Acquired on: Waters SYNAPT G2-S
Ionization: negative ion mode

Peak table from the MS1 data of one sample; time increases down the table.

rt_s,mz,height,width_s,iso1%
152,351.068,1.2e3,4,-
152,401.149,1.2e3,8,-
152,338.042,1.1e3,16,-
152,301.128,9.2e2,7,-
152,331.100,8.9e2,8,-
152,302.034,8.8e2,14,-
152,291.017,8.0e2,10,-
152,111.008,7.8e2,7,-
152,399.039,7.6e2,19,-
152,289.165,7.5e2,12,-
152,537.160,7.1e2,7,-
152,155.107,4.4e2,4,-
152,129.019,4.3e2,6,-
152,230.013,4.3e2,14,-
152,538.168,4.3e2,7,-
152,499.092,4.3e2,16,-
152,159.030,3.6e2,6,-
153,201.113,4.5e3,5,16
153,174.987,2.9e3,12,-
153,447.093,2.2e3,11,28
153,208.062,1.8e3,6,-
153,164.071,1.2e3,8,-
153,345.039,7.1e2,11,-
153,445.208,6.6e2,33,-
153,433.209,6.4e2,11,-
153,427.069,6.2e2,14,-
153,301.039,5.8e2,10,-
153,216.004,4.2e2,14,-
153,339.034,3.2e2,12,-
154,595.131,2.4e3,5,-
154,241.108,2.0e3,7,-
154,669.204,1.1e3,6,34
154,355.138,8.1e2,5,-
154,407.191,6.5e2,6,-
154,239.070,5.4e2,15,-
154,418.178,3.5e2,22,-
154,459.187,3.3e2,10,-
156,332.117,4.5e3,5,18
156,294.098,2.9e3,5,-
156,399.130,1.6e3,6,-
156,343.140,1.4e3,9,-
156,419.192,1.4e3,8,-
156,202.108,1.4e3,10,-
156,139.040,1.3e3,21,-
156,379.164,4.8e2,7,-
156,128.035,3.7e2,11,-
156,764.283,2.7e2,5,-
157,193.050,5.2e3,14,15
157,335.124,4.6e3,7,-
157,173.994,4.0e3,13,17
157,317.124,3.6e3,7,17
157,349.150,2.5e3,7,-
157,337.151,2.4e3,7,-
157,387.130,1.7e3,5,-
157,417.085,1.1e3,6,-
157,253.108,7.9e2,6,-
157,331.140,7.1e2,7,-
157,407.984,3.9e2,8,-
157,281.101,3.8e2,5,-
158,253.051,3.8e3,3,-
158,201.113,3.6e3,5,-
158,461.109,2.7e3,6,26
158,151.040,2.4e3,4,-
158,264.089,2.3e3,7,-
158,387.092,1.1e3,3,-
158,681.132,7.4e2,7,-
158,178.027,6.7e2,11,-
158,218.112,4.8e2,5,-
158,262.987,3.9e2,13,-
159,107.050,3.2e3,6,-
159,309.101,2.1e3,3,-
159,498.200,1.8e3,4,-
159,431.192,1.8e3,4,-
159,199.097,1.1e3,8,-
159,269.045,1.0e3,4,-
159,377.182,1.0e3,12,-
159,134.037,7.6e2,14,-
159,225.077,7.5e2,5,-
159,299.151,6.8e2,6,-
159,301.085,4.8e2,5,-
159,254.104,4.7e2,10,-
159,153.092,3.6e2,6,-
160,179.035,2.4e3,16,15
160,419.135,2.1e3,3,-
160,378.158,1.7e3,6,-
160,292.122,1.6e3,5,-
160,309.146,1.5e3,4,-
160,355.102,1.3e3,4,-
160,141.055,1.3e3,3,-
160,509.040,1.2e3,30,35
160,235.118,1.1e3,3,-
160,283.118,9.4e2,6,-
160,324.143,8.3e2,3,-
160,287.056,7.3e2,25,-
160,181.087,6.6e2,5,-
160,116.050,5.0e2,4,-
160,263.023,4.0e2,9,-
160,331.177,3.6e2,9,-
161,228.124,5.2e3,4,-
161,215.092,5.1e3,4,-
161,665.172,4.9e3,5,39
161,241.108,4.8e3,4,-
161,333.155,3.9e3,4,-
161,171.102,2.9e3,6,-
161,590.283,2.2e3,19,41
161,405.081,2.0e3,3,-
161,565.119,1.4e3,6,-
161,259.995,1.2e3,14,-
161,367.013,1.2e3,20,-
161,245.139,1.1e3,6,-
161,461.240,7.6e2,15,-
161,143.071,5.7e2,5,-
161,204.030,5.6e2,23,-
161,260.988,5.6e2,14,-
161,149.060,4.9e2,21,-
161,547.147,4.4e2,11,-
161,421.169,2.7e2,7,-
162,129.055,4.9e3,4,-
162,365.084,3.5e3,4,-
162,379.196,2.9e3,4,-
162,187.097,1.6e3,6,-
162,609.184,1.5e3,4,-
162,145.065,1.3e3,3,-
162,369.117,1.1e3,12,-
162,358.097,1.0e3,4,-
162,335.173,6.7e2,4,-
162,350.129,3.3e2,14,-
162,350.152,3.3e2,14,-
163,371.134,5.0e3,4,-
163,477.177,1.7e3,6,-
163,541.084,1.6e3,5,-
163,231.123,1.4e3,4,-
163,357.120,6.5e2,4,-
163,403.102,6.4e2,5,-
163,176.028,5.9e2,7,-
163,459.150,4.1e2,4,-
163,257.048,4.0e2,9,-
164,299.077,4.7e3,3,-
164,306.138,4.4e3,5,-
164,418.207,4.0e3,5,-
164,334.133,3.9e3,5,23
164,549.162,3.8e3,5,-
164,162.022,2.5e3,5,-
164,385.113,2.3e3,5,31
164,164.071,1.7e3,6,-
164,261.134,1.2e3,9,-
164,402.044,1.1e3,10,-
164,204.068,9.4e2,9,-
164,257.139,5.9e2,4,-
164,229.108,5.8e2,6,-
164,274.987,2.8e2,11,-
165,488.158,4.7e3,4,-
165,359.134,4.6e3,7,-
165,320.117,1.8e3,6,-
165,256.119,1.7e3,8,-
165,135.045,1.5e3,26,-
165,162.055,1.5e3,11,-
165,341.124,1.5e3,6,-
165,187.007,1.3e3,15,-
165,197.082,1.1e3,5,-
165,215.129,9.6e2,6,-
165,395.029,9.1e2,23,-
165,441.176,8.6e2,9,-
165,294.084,6.3e2,8,-
165,301.057,5.0e2,22,-
165,432.188,4.4e2,6,-
165,177.055,4.4e2,26,-
165,447.187,3.7e2,45,-
165,367.048,2.6e2,11,-
167,242.013,4.1e3,11,13
167,307.140,3.2e3,6,-
167,332.117,1.9e3,8,-
167,216.981,1.8e3,14,-
167,447.223,8.0e2,6,-
167,354.036,7.2e2,16,-
168,376.143,4.6e3,7,25
168,378.159,2.2e3,6,39
168,647.127,1.7e3,8,-
168,429.176,1.5e3,7,-
168,137.024,1.2e3,11,-
168,231.999,8.5e2,19,-
168,449.113,7.1e2,10,-
168,447.092,6.8e2,5,-
168,289.076,6.0e2,13,-
168,353.126,3.5e2,6,-
169,535.182,4.2e3,7,24
169,405.176,1.7e3,6,-
169,195.066,1.7e3,4,-
169,136.040,1.0e3,4,-
169,439.163,4.4e2,9,-
170,255.066,4.2e3,5,19
170,488.156,3.1e3,4,-
170,666.089,2.4e3,4,26
170,369.098,2.3e3,4,-
170,348.148,2.0e3,6,-
170,469.054,2.0e3,4,-
170,291.134,1.8e3,6,-
170,699.102,1.4e3,5,-
170,392.139,1.1e3,5,-
170,307.177,7.8e2,5,-
170,620.158,7.0e2,7,-
170,391.160,5.2e2,7,-
170,239.071,4.8e2,27,-
170,836.303,4.5e2,4,-
170,277.003,3.9e2,10,-
170,340.189,3.1e2,5,-
171,253.050,3.8e3,4,-
171,404.201,2.9e3,5,-
171,119.050,2.8e3,4,-
171,247.018,2.7e3,5,-
171,243.124,2.3e3,5,18
171,202.108,2.0e3,3,-
171,463.087,1.6e3,7,28
171,213.076,1.6e3,6,-
171,418.208,1.2e3,11,-
171,167.036,1.2e3,10,-
171,295.129,1.1e3,6,-
171,461.073,1.1e3,6,-
171,339.035,9.1e2,6,-
171,377.173,7.1e2,8,-
171,358.198,6.9e2,7,-
171,259.027,6.8e2,13,-
171,343.139,6.6e2,5,-
171,304.122,6.5e2,10,-
171,301.165,6.0e2,7,-
171,289.003,3.5e2,13,-
171,301.039,3.4e2,14,-
172,373.150,3.3e3,4,-
172,263.150,1.9e3,4,-
172,259.119,1.5e3,3,-
172,503.082,1.5e3,3,-
172,251.103,1.5e3,5,-
172,213.113,1.5e3,6,-
172,227.128,1.3e3,3,-
172,257.103,1.2e3,4,-
172,373.114,1.1e3,3,-
172,245.140,1.0e3,5,-
172,429.212,1.0e3,5,-
172,406.210,8.9e2,4,-
172,647.199,3.5e2,8,-
173,266.994,5.1e3,19,11
173,283.155,1.5e3,4,-
173,427.198,1.2e3,5,-
173,282.968,1.0e3,7,-
173,367.143,1.0e3,11,-
173,614.191,9.7e2,7,-
173,440.156,8.5e2,7,-
173,419.192,6.4e2,6,-
173,593.072,4.2e2,29,-
173,237.078,3.2e2,6,-
173,505.133,2.9e2,8,-
174,319.140,4.7e3,4,12
174,419.090,3.1e3,6,-
174,392.188,2.8e3,5,-
174,547.145,2.7e3,4,-
174,277.129,2.6e3,3,-
174,416.154,2.1e3,5,-
174,223.061,2.0e3,4,-
174,229.108,2.0e3,4,-
174,435.223,1.1e3,3,-
174,463.125,6.5e2,6,-
174,535.109,4.3e2,15,-
174,636.174,3.9e2,8,-
174,448.992,3.8e2,7,-
175,132.045,2.6e3,12,-
175,204.998,2.5e3,30,-
175,335.171,2.5e3,5,18
175,284.023,1.5e3,6,-
175,849.282,1.4e3,4,-
175,365.183,7.8e2,7,-
175,333.191,4.4e2,12,-
175,459.186,4.3e2,7,-
176,680.069,3.5e3,5,-
176,643.218,3.3e3,4,-
176,691.098,3.3e3,6,35
176,913.146,3.1e3,5,-
176,713.079,1.8e3,4,34
176,477.105,1.7e3,6,-
176,201.112,1.7e3,5,-
176,653.168,1.3e3,4,-
176,847.267,1.2e3,5,-
176,513.064,5.8e2,5,-
176,631.188,5.5e2,7,-
178,714.112,4.9e3,7,-
178,299.056,4.1e3,5,-
178,688.097,3.3e3,4,32
178,307.140,2.0e3,6,-
178,236.097,1.0e3,4,-
178,448.089,7.9e2,6,-
178,313.165,5.4e2,20,-
178,254.981,5.2e2,29,-
178,145.014,5.0e2,6,-
179,480.004,4.2e3,8,20
179,171.102,3.9e3,13,-
179,446.993,3.3e3,8,15
179,416.192,3.2e3,3,-
179,467.059,2.0e3,6,41
179,364.180,1.5e3,14,-
179,256.119,1.1e3,6,-
179,346.096,9.5e2,8,-
179,153.092,9.1e2,11,-
179,424.162,8.8e2,4,-
179,462.968,6.8e2,13,-
179,351.216,5.2e2,3,-
180,416.156,2.6e3,4,-
180,427.196,2.0e3,5,-
180,347.170,1.8e3,4,-
180,206.082,1.7e3,4,-
180,491.157,1.1e3,4,-
180,513.015,1.1e3,11,33
180,196.061,1.1e3,4,-
180,225.113,8.4e2,5,-
180,319.212,7.5e2,8,-
180,255.064,5.3e2,3,-
180,495.968,4.9e2,6,-
180,458.021,4.4e2,10,-
180,453.101,4.0e2,10,-
180,324.968,3.7e2,4,-
180,291.958,3.4e2,11,-
180,379.144,3.1e2,8,-
180,651.115,2.9e2,8,-
181,245.093,4.4e3,3,14
181,239.089,1.9e3,7,-
181,318.138,1.7e3,4,-
181,254.048,1.2e3,6,-
181,413.145,1.1e3,4,-
181,285.039,1.1e3,4,-
181,203.082,8.8e2,3,-
181,301.059,3.2e2,5,-
181,279.017,2.8e2,15,-
182,120.045,3.5e3,4,-
182,303.108,2.6e3,4,18
182,136.040,1.8e3,4,-
182,187.098,8.5e2,4,-
183,808.177,2.6e3,4,-
183,584.142,1.5e3,4,-
183,617.150,6.1e2,4,-
183,301.086,3.6e2,7,-
183,338.109,3.4e2,5,-
183,485.049,3.4e2,4,-
184,371.132,5.2e3,4,16
184,113.024,4.1e3,5,-
184,897.197,3.4e3,4,-
184,397.151,2.9e3,4,-
184,165.019,2.1e3,4,-
184,682.084,2.1e3,4,-
184,155.107,2.0e3,5,-
184,693.113,1.8e3,4,39
184,469.075,1.7e3,4,-
184,129.092,1.6e3,5,-
184,643.184,1.6e3,3,25
184,287.150,1.6e3,5,-
184,309.101,1.5e3,17,-
184,403.160,1.4e3,4,-
184,305.159,9.3e2,7,-
184,103.003,7.3e2,12,-
184,124.048,6.6e2,20,-
184,250.108,6.1e2,4,-
184,331.141,5.6e2,10,-
184,536.128,5.3e2,8,-
184,126.092,4.9e2,4,-
185,433.113,4.2e3,7,30
185,383.158,2.3e3,4,-
185,407.089,1.6e3,4,29
185,253.035,1.5e3,13,-
185,258.134,1.3e3,4,-
185,503.083,1.1e3,3,-
185,247.019,1.1e3,6,-
185,380.174,9.9e2,11,-
185,167.037,8.2e2,11,-
185,346.132,7.9e2,9,-
185,272.022,7.6e2,4,-
185,479.082,7.2e2,22,-
185,130.998,6.5e2,13,-
185,341.089,5.3e2,6,-
185,428.044,4.1e2,23,-
186,275.104,3.8e3,6,-
186,289.165,3.2e3,8,16
186,240.124,2.7e3,6,-
186,359.135,1.9e3,5,-
186,365.182,1.5e3,10,-
186,373.150,1.1e3,6,-
186,518.165,9.0e2,7,-
186,231.087,7.8e2,6,-
186,223.080,5.6e2,8,-
186,524.219,4.0e2,8,-
186,101.024,3.1e2,22,-
186,330.102,2.9e2,8,-
187,375.129,2.0e3,6,-
187,223.061,1.7e3,7,-
187,413.144,1.6e3,4,-
187,433.077,1.4e3,8,-
187,209.045,1.2e3,4,-
187,283.155,9.2e2,8,-
187,240.086,7.3e2,6,-
187,229.108,7.0e2,16,-
187,451.125,6.6e2,6,-
187,435.128,5.1e2,9,-
187,331.138,3.2e2,10,-
189,404.183,3.8e3,4,25
